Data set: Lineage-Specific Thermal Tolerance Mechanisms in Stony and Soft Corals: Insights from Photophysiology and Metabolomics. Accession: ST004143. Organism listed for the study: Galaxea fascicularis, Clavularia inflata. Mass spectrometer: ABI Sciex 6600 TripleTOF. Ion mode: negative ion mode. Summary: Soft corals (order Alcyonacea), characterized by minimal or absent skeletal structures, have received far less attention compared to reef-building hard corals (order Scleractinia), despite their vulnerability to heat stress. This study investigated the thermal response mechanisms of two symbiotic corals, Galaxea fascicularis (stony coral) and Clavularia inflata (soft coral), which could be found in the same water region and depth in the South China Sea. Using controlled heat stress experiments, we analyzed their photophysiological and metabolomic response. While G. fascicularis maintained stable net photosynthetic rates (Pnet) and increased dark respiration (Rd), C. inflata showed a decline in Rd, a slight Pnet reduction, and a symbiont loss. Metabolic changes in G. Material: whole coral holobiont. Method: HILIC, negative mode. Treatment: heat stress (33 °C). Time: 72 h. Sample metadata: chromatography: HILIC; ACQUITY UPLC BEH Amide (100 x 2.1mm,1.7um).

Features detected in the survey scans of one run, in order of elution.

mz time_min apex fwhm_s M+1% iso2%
574.313 3.15 6.1e3 3 - -
504.308 3.15 5.4e3 3 - -
284.017 3.15 5.3e3 3 - -
128.035 3.15 3.0e3 4 - -
492.345 3.16 3.2e4 5 22 -
515.075 3.16 2.5e4 3 - -
200.057 3.16 1.9e4 4 - -
120.045 3.16 1.8e4 4 10 -
328.041 3.16 1.6e4 4 - -
560.300 3.16 1.5e4 4 35 64
331.021 3.16 1.2e4 5 - -
404.033 3.16 9.4e3 3 - -
388.055 3.16 9.3e3 4 25 -
626.354 3.16 8.9e3 5 26 -
344.011 3.16 8.7e3 4 - -
150.056 3.16 8.1e3 4 - -
463.136 3.16 6.9e3 6 - -
122.061 3.16 6.5e3 4 - -
140.035 3.16 6.1e3 4 - -
987.675 3.16 6.1e3 4 64 -
108.045 3.16 5.6e3 4 - -
304.002 3.16 5.5e3 4 - -
420.058 3.16 4.3e3 6 - -
277.050 3.16 3.7e3 3 - -
974.699 3.16 3.5e3 3 - -
478.782 3.16 3.4e3 5 - -
124.022 3.16 3.1e3 3 - -
309.040 3.16 2.4e3 3 - -
706.437 3.17 3.1e4 3 36 -
143.071 3.17 3.0e4 6 7 -
921.499 3.17 2.0e4 4 53 -
1003.509 3.17 2.0e4 3 - -
959.643 3.17 1.6e4 3 56 -
1055.736 3.17 1.3e4 6 63 58
243.135 3.17 1.3e4 3 - -
443.286 3.17 1.2e4 9 18 -
631.308 3.17 9.8e3 5 37 -
638.301 3.17 8.1e3 3 - -
438.071 3.17 6.6e3 5 - -
881.469 3.17 5.9e3 4 47 -
358.198 3.17 5.3e3 3 - -
809.392 3.17 4.3e3 3 - -
622.318 3.17 3.8e3 3 - -
993.481 3.17 3.6e3 3 49 -
973.695 3.17 3.5e3 3 - -
250.144 3.17 3.5e3 7 - -
159.030 3.17 3.3e3 6 - -
885.387 3.17 2.7e3 4 - -
668.364 3.17 2.7e3 5 - -
233.155 3.17 2.3e3 6 - -
437.084 3.17 2.3e3 8 - -
624.422 3.18 1.6e4 3 29 -
997.673 3.18 1.4e4 3 56 46
878.358 3.18 6.6e3 4 39 -
344.218 3.18 5.6e3 6 - -
421.272 3.18 5.4e3 5 - -
1163.736 3.18 4.6e3 3 - -
660.331 3.18 3.3e3 4 - -
1019.757 3.18 3.2e3 5 - -
598.313 3.18 2.8e3 4 - -
735.359 3.18 2.5e3 4 - -
395.255 3.19 3.4e4 4 15 -
622.366 3.19 2.6e4 4 38 -
538.647 3.19 2.4e4 4 26 -
523.350 3.19 2.3e4 4 - -
945.666 3.19 1.8e4 5 49 -
876.608 3.19 8.2e3 3 48 -
377.246 3.19 7.9e3 3 - -
658.334 3.19 5.8e3 3 - -
468.116 3.19 4.3e3 5 - -
620.379 3.19 2.8e3 5 - -
464.848 3.20 7.3e3 4 31 -
159.092 3.21 1.0e4 4 - -
919.652 3.21 8.6e3 4 50 -
694.306 3.21 5.9e3 6 - -
538.349 3.22 2.7e4 4 27 -
548.326 3.22 1.7e4 2 - -
624.316 3.22 1.5e4 3 27 -
608.338 3.22 1.2e4 4 - -
933.662 3.22 1.2e4 4 - -
383.203 3.22 3.5e3 4 - -
500.306 3.22 2.7e3 4 - -
524.242 3.22 2.4e3 5 - -
148.007 3.23 2.2e4 4 - -
461.242 3.23 1.5e4 6 - -
429.269 3.23 1.5e4 5 20 -
463.253 3.23 1.1e4 4 - -
514.322 3.23 1.1e4 4 27 -
544.300 3.23 1.0e4 4 - -
484.312 3.23 9.6e3 3 - -
161.045 3.23 8.2e3 39 - -
422.192 3.23 8.2e3 5 33 -
622.303 3.23 7.8e3 3 - -
406.164 3.23 7.6e3 3 - -
546.310 3.23 7.3e3 3 - -
905.631 3.23 6.0e3 3 - -
534.257 3.23 5.7e3 4 - -
654.411 3.23 3.6e3 3 - -
548.272 3.23 3.3e3 4 - -
706.309 3.23 3.1e3 3 - -
903.618 3.23 2.9e3 3 - -
625.225 3.23 2.7e3 6 - -
210.043 3.23 2.7e3 3 - -
550.303 3.23 2.6e3 2 - -
390.169 3.23 2.4e3 4 - -
452.311 3.24 2.5e4 3 22 -
328.187 3.24 2.1e4 3 14 -
469.099 3.24 1.2e4 7 17 -
610.339 3.24 1.1e4 3 - -
671.510 3.24 8.8e3 4 31 -
328.038 3.24 8.1e3 6 - -
450.260 3.24 6.3e3 3 18 -
690.441 3.24 5.8e3 3 33 -
159.029 3.24 5.8e3 4 - -
364.181 3.24 5.8e3 4 - -
424.154 3.24 4.5e3 5 - -
225.061 3.24 4.4e3 5 - -
406.080 3.24 4.3e3 2 - -
451.089 3.24 3.6e3 8 - -
627.238 3.24 3.0e3 10 - -
672.512 3.24 3.0e3 4 - -
598.282 3.24 2.7e3 4 - -
300.039 3.25 3.4e4 4 - -
143.071 3.25 3.3e4 4 8 -
413.240 3.25 1.2e4 5 17 -
469.101 3.25 1.1e4 7 19 -
542.288 3.25 3.3e3 4 - -
657.496 3.26 3.1e4 4 41 13
512.334 3.26 1.8e4 3 30 -
560.297 3.26 1.2e4 6 - -
332.080 3.26 5.7e3 3 - -
399.260 3.26 5.3e3 6 16 -
678.282 3.26 4.5e3 3 29 -
536.265 3.26 4.3e3 4 - -
462.246 3.26 3.8e3 5 - -
228.994 3.26 3.7e3 10 - -
157.123 3.26 3.7e3 75 - -
219.175 3.26 3.5e3 67 - -
611.353 3.26 2.8e3 3 - -
391.185 3.26 2.8e3 4 - -
433.243 3.26 2.3e3 6 - -
596.286 3.27 1.7e4 4 36 -
520.294 3.27 1.5e4 4 31 19
580.308 3.27 1.2e4 4 45 27
877.602 3.27 9.7e3 3 39 -
436.908 3.27 3.1e3 4 - -
712.402 3.27 2.6e3 4 - -
171.138 3.27 2.4e3 68 - -
662.302 3.27 2.3e3 3 - -
598.393 3.29 3.2e3 5 - -
395.100 3.29 3.0e3 3 - -
283.028 3.29 2.7e3 52 - -
319.000 3.29 2.3e3 8 - -
226.083 3.32 1.4e4 6 8 -
301.026 3.32 6.4e3 46 - -
299.005 3.32 2.6e3 49 - -
346.870 3.32 2.4e3 10 - -
236.992 3.33 7.8e3 50 - -
123.902 3.33 2.4e3 25 - -
785.393 3.34 1.6e4 5 45 14
725.375 3.34 1.4e4 5 38 11
610.338 3.34 5.3e3 3 31 -
344.035 3.34 4.0e3 6 - -
345.035 3.34 3.9e3 45 33 -
138.019 3.34 3.8e3 117 - -
769.412 3.34 3.8e3 3 36 -
590.331 3.34 2.8e3 5 36 -
413.271 3.34 2.6e3 6 - -
761.350 3.34 2.5e3 5 - -
788.371 3.34 2.4e3 5 45 -
471.145 3.35 5.4e3 8 - -
114.936 3.35 3.8e3 67 - -
444.126 3.35 2.7e3 10 - -
173.044 3.36 4.7e3 3 - -
626.350 3.36 3.8e3 5 26 -
229.180 3.38 5.2e3 4 - -
180.033 3.39 5.0e3 5 - -
261.028 3.40 5.5e3 4 - -
78.035 3.41 1.4e4 4 - -
280.014 3.41 8.3e3 4 - -
264.036 3.41 6.8e3 4 25 -
307.034 3.41 4.4e3 3 - -
302.088 3.41 4.0e3 4 - -
238.000 3.41 3.4e3 3 - -
912.604 3.42 2.4e4 4 47 17
677.368 3.42 6.2e3 4 - -
248.016 3.42 5.7e3 8 - -
325.107 3.42 5.7e3 3 - -
204.027 3.42 4.0e3 13 - -
685.343 3.42 3.4e3 5 29 86
745.362 3.42 2.8e3 4 31 -
653.372 3.43 1.7e4 4 31 10
713.393 3.43 1.5e4 5 46 10
399.259 3.43 5.7e3 4 20 -
796.373 3.43 5.2e3 4 53 24
972.624 3.43 5.1e3 4 42 -
716.361 3.43 4.2e3 5 - -
678.389 3.43 3.0e3 7 35 -
309.015 3.43 2.9e3 5 - -
250.951 3.43 2.8e3 7 - -
168.032 3.43 2.8e3 3 - -
689.347 3.43 2.5e3 3 - -
709.318 3.44 3.4e4 3 37 30
672.408 3.44 1.8e4 4 - -
651.358 3.44 1.7e4 4 - -
699.356 3.44 1.1e4 5 36 10
755.334 3.44 9.6e3 4 46 23
108.020 3.44 7.5e3 6 6 -
245.150 3.44 6.8e3 4 8 -
771.312 3.44 3.8e3 4 40 -
417.180 3.44 3.3e3 6 20 -
762.354 3.44 2.9e3 4 31 -
229.118 3.44 2.4e3 6 - -
731.348 3.45 3.5e4 8 40 -
711.376 3.45 2.3e4 4 42 -
759.378 3.45 1.3e4 4 39 13
831.331 3.45 4.9e3 4 46 -
815.361 3.45 4.3e3 4 38 -
825.373 3.45 3.9e3 3 33 -
231.018 3.45 3.5e3 4 - -
714.350 3.45 3.1e3 7 45 -
719.347 3.45 3.1e3 4 - -
229.083 3.46 9.1e3 3 - -
216.033 3.47 7.9e3 4 - -
267.073 3.47 5.0e3 8 - -
344.037 3.47 4.0e3 47 - -
649.340 3.49 5.3e3 5 34 -
304.048 3.50 2.5e4 4 13 -
685.356 3.50 6.4e3 4 30 6
707.346 3.51 2.0e4 4 35 -
647.326 3.51 1.6e4 4 31 -
343.036 3.51 9.4e3 50 - -
625.341 3.51 5.6e3 4 33 -
241.119 3.51 3.8e3 4 - -
709.318 3.52 1.5e4 2 - -
191.055 3.52 1.5e4 3 6 -
514.322 3.52 1.1e4 4 23 -
221.066 3.52 4.2e3 43 - -
485.258 3.54 1.4e4 5 27 -
344.181 3.54 3.0e3 6 - -
676.426 3.54 2.6e3 4 - -
705.329 3.54 2.5e3 4 - -
652.368 3.55 2.3e4 4 - -
394.161 3.57 3.4e4 4 19 -
249.975 3.57 1.8e4 75 - -
196.028 3.57 1.5e4 3 - -
578.379 3.57 4.7e3 2 - -
395.099 3.57 3.2e3 3 - -
790.522 3.60 5.5e3 4 47 -
302.027 3.60 2.4e3 38 - -
301.092 3.61 3.5e4 5 15 2
364.088 3.61 5.7e3 5 - -
241.071 3.61 4.2e3 5 - -
516.998 3.61 2.5e3 7 - -
182.048 3.63 1.4e4 4 6 6
157.035 3.63 3.5e3 50 - -
242.051 3.64 3.2e3 26 - -
136.076 3.65 1.3e4 4 8 -
337.905 3.65 3.1e3 8 - -
187.010 3.65 2.8e3 3 - -
202.988 3.65 2.5e3 5 - -
150.042 3.66 3.5e3 4 - -
129.019 3.67 3.5e4 3 5 -
174.016 3.67 1.5e4 3 7 -
387.073 3.67 1.2e4 3 - -
293.013 3.67 1.1e4 4 13 6
99.008 3.67 4.4e3 4 - -
292.018 3.67 2.6e3 3 - -
517.002 3.67 2.4e3 34 28 23
312.075 3.68 2.1e4 4 10 6
654.287 3.68 4.5e3 4 58 21
670.267 3.68 4.1e3 4 31 -
300.192 3.68 3.6e3 5 - -
565.324 3.68 3.3e3 4 29 -
359.014 3.69 2.6e4 50 - -
594.277 3.69 2.6e3 6 30 -
319.000 3.69 2.5e3 24 - -
705.331 3.70 8.0e3 4 43 50
570.281 3.70 6.8e3 4 32 -
687.321 3.70 6.1e3 4 42 -
318.064 3.70 5.9e3 6 15 -
296.072 3.70 2.7e3 11 - -
710.297 3.72 9.1e3 4 33 8
683.278 3.72 4.0e3 4 33 -
371.229 3.72 2.7e3 7 - -
1179.627 3.73 2.8e3 4 58 38
360.016 3.74 6.9e3 49 - -
643.287 3.75 2.0e4 3 32 24
261.124 3.75 4.4e3 4 11 -
715.259 3.76 6.8e3 3 81 -
792.500 3.76 4.5e3 3 - -
330.166 3.76 2.8e3 7 22 -
471.146 3.77 3.9e3 6 - -
385.241 3.77 2.9e3 6 - -
552.327 3.78 1.1e4 4 24 -
361.012 3.78 5.1e3 50 - -
182.012 3.78 3.0e3 7 - -
1131.628 3.79 4.5e3 3 - -
384.223 3.79 4.3e3 5 - -
599.317 3.79 3.1e3 4 34 -
575.309 3.79 2.6e3 4 - -
234.044 3.80 1.4e4 6 14 6
550.311 3.80 1.3e4 4 28 -
216.033 3.80 7.1e3 6 - -
568.266 3.80 5.9e3 4 30 -
1071.606 3.80 3.4e3 3 65 -
1133.641 3.80 2.9e3 4 77 83
1137.674 3.80 2.8e3 3 67 -
302.111 3.80 2.7e3 4 - -
1073.619 3.80 2.7e3 3 56 -
138.055 3.80 2.3e3 11 - -
601.353 3.81 9.4e3 6 31 8
469.099 3.81 7.5e3 11 23 -
426.106 3.81 5.5e3 6 17 -
274.042 3.81 3.1e3 6 - -
451.089 3.81 2.9e3 12 - -
1051.640 3.82 2.7e4 3 60 23
1111.659 3.82 2.6e4 3 62 27
548.297 3.82 2.0e4 4 28 -
1049.623 3.82 8.2e3 3 50 -
1109.646 3.82 6.9e3 3 65 -
264.969 3.82 6.2e3 6 - -
413.105 3.82 5.5e3 6 25 15
368.086 3.82 4.8e3 5 29 19
546.279 3.82 4.0e3 5 37 -
443.114 3.82 3.4e3 6 - -
229.052 3.82 2.7e3 7 - -
468.104 3.82 2.5e3 6 - -
384.064 3.82 2.3e3 5 - -
166.053 3.83 1.8e4 6 8 -
228.063 3.83 1.7e4 5 - -
136.991 3.83 1.1e4 6 - -
560.197 3.83 9.5e3 4 26 -
141.016 3.83 8.2e3 37 - -
621.271 3.83 8.0e3 4 - -
562.178 3.83 7.8e3 4 21 14
242.077 3.83 7.0e3 7 - -
622.269 3.83 6.7e3 4 31 -
257.061 3.83 6.6e3 4 - -
303.065 3.83 6.3e3 5 - -
106.981 3.83 6.2e3 6 - -
304.053 3.83 6.2e3 5 17 12
590.207 3.83 6.1e3 4 - -
729.241 3.83 5.4e3 4 27 25
393.136 3.83 4.5e3 4 - -
606.287 3.83 4.4e3 6 36 -
727.258 3.83 4.1e3 4 29 -
689.336 3.83 4.0e3 5 49 -
79.957 3.83 3.8e3 6 - -
757.269 3.83 3.8e3 4 22 20
196.064 3.83 3.6e3 6 - -
387.223 3.83 3.5e3 8 22 -
691.358 3.83 3.1e3 4 34 -
1081.793 3.83 3.0e3 3 - -
431.229 3.84 1.0e4 4 19 -
395.100 3.84 9.3e3 3 14 -
689.339 3.84 4.7e3 6 42 -
627.349 3.84 3.2e3 3 - -
197.014 3.84 3.0e3 6 - -
265.049 3.84 2.7e3 4 - -
1022.606 3.84 2.6e3 8 - -
219.005 3.85 6.0e3 50 - -
338.077 3.85 4.5e3 6 - -
227.139 3.85 3.6e3 6 - -
294.980 3.85 3.5e3 6 - -
643.286 3.86 2.1e4 3 35 20
1085.643 3.86 2.1e4 3 52 20
1025.623 3.86 1.7e4 3 57 16
619.311 3.86 1.6e4 5 31 19
1023.609 3.86 1.4e4 3 54 -
1083.629 3.86 1.3e4 3 53 -
454.276 3.86 5.9e3 4 27 -
259.060 3.86 3.9e3 7 15 -
613.319 3.86 3.1e3 9 - -
243.063 3.86 3.0e3 5 - -
467.132 3.86 2.6e3 6 - -
510.317 3.87 1.1e4 5 20 -
679.306 3.87 3.4e3 3 38 -
508.302 3.89 1.2e4 4 22 -
628.365 3.90 1.8e4 4 28 5
220.995 3.90 7.2e3 50 - -
555.348 3.90 4.4e3 4 18 -
748.355 3.91 3.7e3 4 29 -
548.296 3.92 3.0e4 4 30 -
597.306 3.92 1.5e4 4 - -
586.276 3.92 5.1e3 10 - -
374.991 3.94 1.9e4 50 - -
828.481 3.94 1.1e4 4 39 9
482.287 3.94 2.7e3 4 - -
989.676 3.96 4.5e3 4 54 -
711.437 3.99 4.6e3 4 48 -
588.290 3.99 4.2e3 9 - -
334.059 3.99 3.6e3 9 - -
401.239 4.00 6.8e3 4 17 -
705.331 4.00 5.1e3 6 33 11
317.003 4.01 8.0e3 48 19 -
332.981 4.01 5.2e3 12 9 -
274.993 4.01 2.5e3 11 17 20
712.327 4.02 2.9e3 3 - -
259.012 4.05 2.8e4 3 7 9
